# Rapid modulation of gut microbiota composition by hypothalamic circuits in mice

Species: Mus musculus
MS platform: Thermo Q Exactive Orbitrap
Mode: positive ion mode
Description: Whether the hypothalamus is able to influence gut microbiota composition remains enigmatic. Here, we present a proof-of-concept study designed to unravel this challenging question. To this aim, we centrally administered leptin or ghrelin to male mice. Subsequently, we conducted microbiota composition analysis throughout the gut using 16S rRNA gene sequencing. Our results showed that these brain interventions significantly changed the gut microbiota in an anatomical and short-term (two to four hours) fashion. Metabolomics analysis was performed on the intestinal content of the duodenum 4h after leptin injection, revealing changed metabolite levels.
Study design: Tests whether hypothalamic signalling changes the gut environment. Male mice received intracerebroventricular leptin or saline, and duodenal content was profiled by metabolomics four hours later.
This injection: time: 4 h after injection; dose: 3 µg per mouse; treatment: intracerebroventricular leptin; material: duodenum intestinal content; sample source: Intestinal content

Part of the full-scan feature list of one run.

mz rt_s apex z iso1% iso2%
82.0527 372 5.8e4 - - -
444.3680 372 5.2e4 - - -
151.0964 372 4.7e4 - - -
165.1022 372 4.1e4 - - -
200.1644 375 5.6e5 1 13 -
761.3022 375 4.4e5 - - -
478.3161 375 3.8e5 - - -
250.1435 375 3.0e5 - - -
249.1079 375 2.5e5 - - -
314.3051 375 2.3e5 - - -
574.3135 375 2.0e5 - - -
103.9551 375 7.3e4 - - -
383.2283 375 7.1e4 - - -
192.1018 375 6.6e4 - - -
226.1436 375 5.0e4 - - -
326.3049 375 4.6e4 - - -
72.0445 375 3.4e4 - - -
480.2772 379 1.8e6 1 29 3
248.1312 379 2.7e5 - - -
533.3428 379 1.7e5 - - -
246.1081 379 1.5e5 - - -
382.2583 379 1.2e5 - - -
414.2340 379 3.8e4 - - -
188.1281 379 3.5e4 - - -
358.2582 382 1.8e6 - - -
230.1748 382 1.8e6 1 13 -
286.2009 382 1.3e6 - - -
166.0722 382 1.2e6 - - -
298.2737 382 1.0e6 1 20 -
282.2787 382 8.6e5 1 17 -
142.0862 382 8.5e5 1 8 -
350.2069 382 6.0e5 1 18 -
144.1383 382 5.3e5 - - -
476.3007 382 3.8e5 - - -
172.1331 382 3.7e5 - - -
83.0401 382 3.7e5 - - -
213.1232 382 3.3e5 - - -
74.0600 382 2.5e5 - - -
471.3537 382 1.4e5 - - -
696.4154 382 1.3e5 - - -
330.2381 382 8.7e4 - - -
83.0720 382 6.8e4 - - -
149.1488 382 6.6e4 - - -
337.2729 382 6.0e4 - - -
534.3699 382 4.5e4 - - -
161.0920 382 4.4e4 - - -
175.1077 382 3.8e4 - - -
167.0815 382 3.7e4 - - -
208.1192 382 3.7e4 - - -
274.2009 385 1.4e6 - - -
218.1134 385 9.1e5 - - -
137.0457 385 9.0e5 - - -
286.2736 385 8.7e5 - - -
774.5423 385 3.8e5 1 49 -
201.0869 385 3.2e5 - - -
450.2846 385 3.1e5 1 28 9
263.1424 385 3.0e5 - - -
363.1328 385 2.4e5 - - -
804.5889 385 1.9e5 1 46 -
547.3408 385 1.6e5 - - -
356.2427 385 1.5e5 - - -
412.2687 385 1.3e5 - - -
280.2631 385 1.2e5 - - -
159.0764 385 7.4e4 - - -
284.1851 385 6.2e4 - - -
786.5985 385 5.1e4 - - -
172.0967 385 4.5e4 - - -
776.5582 389 1.6e6 1 51 -
402.2846 389 1.0e6 - - -
224.0949 389 9.6e5 1 18 -
83.0577 389 7.0e5 1 3 -
398.2897 389 3.7e5 - - -
246.1599 389 1.4e5 - - -
264.1705 389 8.7e4 - - -
330.2272 389 4.0e4 - - -
217.1546 392 1.3e6 1 10 -
60.0447 392 7.2e5 - - -
164.0738 392 6.0e5 - - -
790.5376 392 5.6e5 1 47 -
359.1920 392 4.6e5 - - -
426.2845 392 4.5e5 1 23 -
302.2145 392 3.8e5 - - -
780.5886 392 3.8e5 1 44 -
272.2580 392 3.5e5 - - -
485.2868 392 1.3e5 - - -
806.6035 392 1.0e5 1 58 -
766.5374 395 1.6e6 1 46 -
400.2690 395 2.7e5 1 26 -
302.3049 395 1.9e5 - - -
788.5212 395 1.3e5 - - -
470.3839 395 9.4e4 - - -
300.1992 399 2.3e5 - - -
316.2116 399 1.5e5 - - -
166.0723 399 1.2e5 - - -
782.5676 399 1.2e5 1 64 -
61.0286 399 8.7e4 - - -
237.1231 399 6.3e4 - - -
84.0606 399 5.4e4 - - -
151.0614 402 1.3e6 - - -
442.3525 402 5.0e5 1 22 -
83.0804 402 4.8e5 - - -
700.5269 402 4.5e5 - - -
298.1142 402 4.5e5 - - -
754.5714 402 4.4e5 1 57 19
782.6031 402 2.4e5 1 52 -
728.5581 402 2.2e5 - - -
796.5840 402 2.0e5 1 44 -
468.3683 402 1.5e5 - - -
738.5065 402 1.0e5 - - -
61.0408 402 4.6e4 - - -
358.2695 405 8.5e5 - - -
440.3368 405 6.0e5 1 31 -
702.5408 405 9.0e4 - - -
416.3366 409 7.1e5 - - -
444.3684 409 3.2e5 1 33 -
730.5361 409 2.6e5 - - -
92.0024 409 1.6e5 - - -
384.2737 412 4.9e5 - - -
455.3219 412 1.6e5 1 23 -
387.2913 412 1.0e5 - - -
730.5715 412 9.7e4 - - -
398.2536 412 7.0e4 - - -
605.3808 412 3.6e4 - - -
131.0815 412 3.4e4 - - -
151.0614 415 1.8e6 - - -
84.0574 415 1.4e6 - - -
60.0447 415 1.1e6 1 4 -
118.0862 415 9.4e5 - - -
772.5842 415 5.5e5 1 54 -
593.3332 415 3.6e5 1 35 -
852.5591 415 2.7e5 - - -
443.3230 415 2.2e5 - - -
533.3797 415 1.8e5 - - -
101.0709 415 1.8e5 - - -
880.5890 415 1.3e5 - - -
216.1593 415 1.3e5 - - -
516.3384 415 1.1e5 - - -
758.6042 415 5.9e4 - - -
489.3066 415 4.0e4 - - -
102.0913 418 1.9e6 1 6 -
279.1700 418 1.2e6 - - -
462.2665 418 1.0e6 1 31 -
102.0662 418 8.7e5 1 5 -
154.0861 418 7.5e5 - - -
536.3249 418 7.1e5 1 27 -
174.1236 418 3.0e5 - - -
133.3296 418 2.5e5 - - -
100.1120 418 1.6e5 - - -
133.5803 418 8.1e4 - - -
576.3297 418 8.0e4 - - -
226.6583 418 7.8e4 - - -
70.0651 418 7.6e4 - - -
129.0730 418 5.2e4 - - -
87.0552 418 4.3e4 - - -
80.0368 418 4.1e4 - - -
480.2773 422 1.4e6 1 30 3
344.2538 422 1.2e6 1 17 -
83.0577 422 1.1e6 - - -
83.0568 422 5.7e5 - - -
534.3453 422 2.4e5 - - -
402.2844 422 8.2e4 - - -
344.2063 425 1.2e6 1 22 -
531.3097 425 8.4e5 - - -
83.0806 425 5.0e5 - - -
332.2434 425 4.0e5 - - -
146.0923 425 3.1e5 - - -
550.3504 425 2.3e5 - - -
302.1958 425 1.8e5 - - -
154.0610 425 9.7e4 - - -
83.0490 425 9.1e4 - - -
167.1542 425 6.5e4 - - -
185.0920 425 4.2e4 - - -
220.0636 425 4.2e4 - - -
230.1385 428 9.8e5 - - -
70.0652 428 5.0e5 - - -
165.1022 428 4.3e5 - - -
202.1437 428 4.1e5 - - -
429.3071 428 2.4e5 1 29 -
330.2273 428 2.2e5 - - -
428.2499 428 1.9e5 - - -
186.1488 428 1.8e5 - - -
168.1382 428 1.7e5 - - -
318.2272 428 1.6e5 - - -
334.1787 428 8.7e4 - - -
177.0868 428 5.4e4 - - -
118.0862 431 1.4e6 - - -
441.3067 431 9.4e5 1 24 -
247.1650 431 6.8e5 - - -
549.3202 431 6.4e5 - - -
158.0964 431 4.6e5 - - -
416.3002 431 4.0e5 - - -
170.0963 431 3.1e5 - - -
785.5798 431 2.3e5 - - -
173.0920 431 2.2e5 - - -
288.1915 431 2.0e5 - - -
237.1231 431 1.9e5 - - -
499.2509 431 1.6e5 - - -
288.1551 431 1.2e5 - - -
238.1072 431 9.7e4 - - -
202.0897 431 8.9e4 - - -
142.0862 431 8.5e4 - - -
473.2783 431 7.6e4 - - -
194.0923 431 5.5e4 - - -
386.2031 431 5.5e4 - - -
145.1083 431 5.0e4 - - -
475.2912 435 6.3e5 1 22 -
342.1908 435 3.3e5 - - -
270.1332 435 1.7e5 - - -
206.0480 435 1.5e5 - - -
61.0285 435 1.3e5 - - -
213.1594 435 8.6e4 - - -
67.0292 435 6.9e4 - - -
97.0760 435 5.2e4 - - -
68.0496 435 3.2e4 - - -
265.1543 438 1.6e6 - - -
118.1226 438 1.6e6 1 6 -
378.2382 438 1.1e6 - - -
812.5431 438 6.9e5 1 51 13
350.1012 438 5.8e5 1 12 -
220.1078 438 4.3e5 - - -
174.1488 438 3.4e5 - - -
318.2095 438 3.1e5 - - -
330.1907 438 2.1e5 - - -
515.2830 438 1.2e5 - - -
369.3511 438 1.1e5 1 33 -
414.2343 438 9.3e4 - - -
364.2226 438 8.0e4 - - -
220.1000 438 6.7e4 - - -
367.1277 438 5.7e4 - - -
235.1109 441 6.9e5 - - -
67.0418 441 3.8e5 - - -
400.2185 441 1.6e5 - - -
96.0807 441 1.1e5 - - -
294.2270 441 5.5e4 - - -
102.0661 444 1.3e6 - - -
84.0574 444 1.3e6 1 6 -
270.0848 444 1.2e6 - - -
497.1332 444 8.8e5 - - -
112.0505 444 8.3e5 - - -
514.1600 444 4.4e5 - - -
129.0657 444 2.7e5 - - -
159.0650 444 2.5e5 - - -
219.1355 444 1.9e5 - - -
572.3441 444 1.7e5 - - -
85.0671 444 1.6e5 - - -
288.1799 444 1.1e5 - - -
329.1815 444 9.9e4 - - -
83.0517 444 9.0e4 - - -
122.0600 444 7.9e4 - - -
83.0464 444 7.8e4 - - -
461.2779 444 7.7e4 - - -
122.0844 444 7.5e4 - - -
170.0811 444 6.3e4 - - -
169.1334 444 6.2e4 - - -
167.0563 444 5.2e4 - - -
97.0396 444 4.8e4 - - -
521.5119 444 4.6e4 - - -
167.0814 444 4.5e4 - - -
788.5429 448 1.4e6 1 50 17
151.0865 448 6.1e5 - - -
148.0967 448 4.4e5 - - -
128.0818 448 2.1e5 - - -
136.0757 448 2.1e5 - - -
158.1538 448 2.0e5 - - -
528.3752 448 1.9e5 - - -
152.0705 448 1.5e5 - - -
501.2659 448 1.1e5 - - -
410.2085 448 7.7e4 - - -
239.1488 448 6.0e4 - - -
210.1124 448 5.4e4 - - -
204.0866 451 1.7e6 - - -
86.0963 451 1.5e6 - - -
441.3067 451 5.7e5 - - -
186.0760 451 4.4e5 - - -
439.2908 451 4.1e5 - - -
113.0344 451 4.1e5 - - -
144.0655 451 2.8e5 - - -
142.0264 451 2.4e5 - - -
126.0549 451 1.7e5 - - -
180.1019 451 7.7e4 - - -
146.0811 451 7.3e4 - - -
123.0506 451 7.2e4 - - -
92.0368 451 7.0e4 - - -
372.3104 451 7.0e4 - - -
355.2836 451 6.5e4 - - -
502.4976 451 4.7e4 - - -
160.1330 454 1.7e6 - - -
549.3201 454 1.7e6 1 25 -
362.2099 454 1.2e6 1 18 -
374.2531 454 7.5e5 - - -
73.0761 454 5.7e5 - - -
122.0963 454 5.4e5 - - -
165.1021 454 4.5e5 - - -
88.0392 454 4.4e5 - - -
130.0499 454 4.4e5 - - -
96.0443 454 3.5e5 - - -
267.1447 454 3.0e5 - - -
124.0757 454 1.9e5 - - -
61.0286 454 1.9e5 - - -
148.0756 454 1.6e5 - - -
529.2612 454 1.5e5 - - -
532.2938 454 1.5e5 - - -
520.5083 454 1.4e5 - - -
354.3363 454 1.1e5 - - -
129.1021 454 1.1e5 - - -
226.1184 454 1.0e5 - - -
459.2630 454 9.4e4 - - -
150.0774 454 9.3e4 - - -
161.0920 454 9.1e4 - - -
106.0520 454 8.4e4 - - -
525.3031 454 8.0e4 - - -
213.1232 454 7.9e4 - - -
228.1956 454 6.9e4 - - -
93.0447 454 6.7e4 - - -
176.1134 454 6.6e4 - - -
114.1277 454 5.1e4 - - -
130.1590 458 1.7e6 1 10 -
304.2114 458 1.6e6 1 14 -
232.1541 458 1.3e6 1 14 -
415.2910 458 1.2e6 1 32 -
88.0756 458 1.1e6 - - -
116.0706 458 9.5e5 - - -
464.3132 458 8.3e5 - - -
72.0808 458 6.4e5 - - -
108.0681 458 5.9e5 - - -
215.1388 458 4.8e5 1 14 -
60.0810 458 3.5e5 - - -
356.3517 458 3.3e5 1 26 -
102.0549 458 3.0e5 - - -
342.1906 458 3.0e5 - - -
86.0599 458 2.9e5 - - -
444.2951 458 2.3e5 - - -
353.3238 458 2.0e5 - - -
195.1226 458 1.8e5 - - -
127.0865 458 1.7e5 - - -
152.1070 458 1.5e5 - - -
125.0709 458 1.5e5 - - -
139.1230 458 1.4e5 - - -
344.2273 458 1.3e5 - - -
383.2283 458 1.0e5 - - -
124.0523 458 1.0e5 - - -
283.0866 458 9.9e4 - - -
155.0813 458 9.9e4 - - -
132.0655 458 9.0e4 - - -
163.0615 458 8.8e4 - - -
182.1540 458 7.4e4 - - -
110.0599 458 7.4e4 - - -
162.0759 458 6.6e4 - - -
89.0708 458 5.5e4 - - -
132.0768 458 4.9e4 - - -
70.0652 461 3.9e5 - - -
230.1517 461 3.5e5 - - -
768.5529 461 3.2e5 1 61 -
376.3205 461 2.7e5 - - -
514.3594 461 2.5e5 1 28 -
330.1907 461 2.3e5 - - -
141.1022 461 2.2e5 - - -
150.0583 461 2.1e5 - - -
408.3103 461 1.9e5 - - -
459.3170 461 1.4e5 - - -
108.0574 461 1.3e5 - - -
143.0815 461 1.2e5 - - -
128.0705 461 1.1e5 - - -
153.1021 461 9.2e4 - - -
209.0919 461 9.2e4 - - -
111.0201 461 9.1e4 - - -
159.1240 461 8.9e4 - - -
300.1912 461 8.9e4 - - -
200.1281 461 8.4e4 - - -
212.1491 461 8.2e4 - - -
155.1178 461 8.2e4 - - -
157.0972 461 8.1e4 - - -
115.0501 461 7.8e4 - - -
300.2011 461 7.6e4 - - -
62.0369 461 7.1e4 - - -
169.0970 461 6.9e4 - - -
96.0574 461 6.6e4 - - -
310.1757 461 5.7e4 - - -
204.1229 464 1.2e6 1 14 -
376.2226 464 8.1e5 1 22 -
508.3394 464 5.3e5 - - -
413.2753 464 4.4e5 - - -
194.0480 464 3.9e5 - - -
160.1440 464 3.2e5 - - -
156.1382 464 3.1e5 - - -
348.1944 464 3.0e5 - - -
171.1491 464 2.9e5 - - -
304.1021 464 2.8e5 - - -
288.1914 464 1.9e5 - - -
495.2954 464 1.8e5 - - -
103.9552 464 1.2e5 - - -
306.2788 464 1.2e5 - - -
184.9854 464 1.0e5 - - -
151.0964 464 1.0e5 - - -
114.0549 464 1.0e5 - - -
172.1330 464 9.6e4 - - -
144.9793 464 8.4e4 - - -
115.0631 464 7.3e4 - - -
170.1174 464 6.9e4 - - -
140.0705 464 6.7e4 - - -
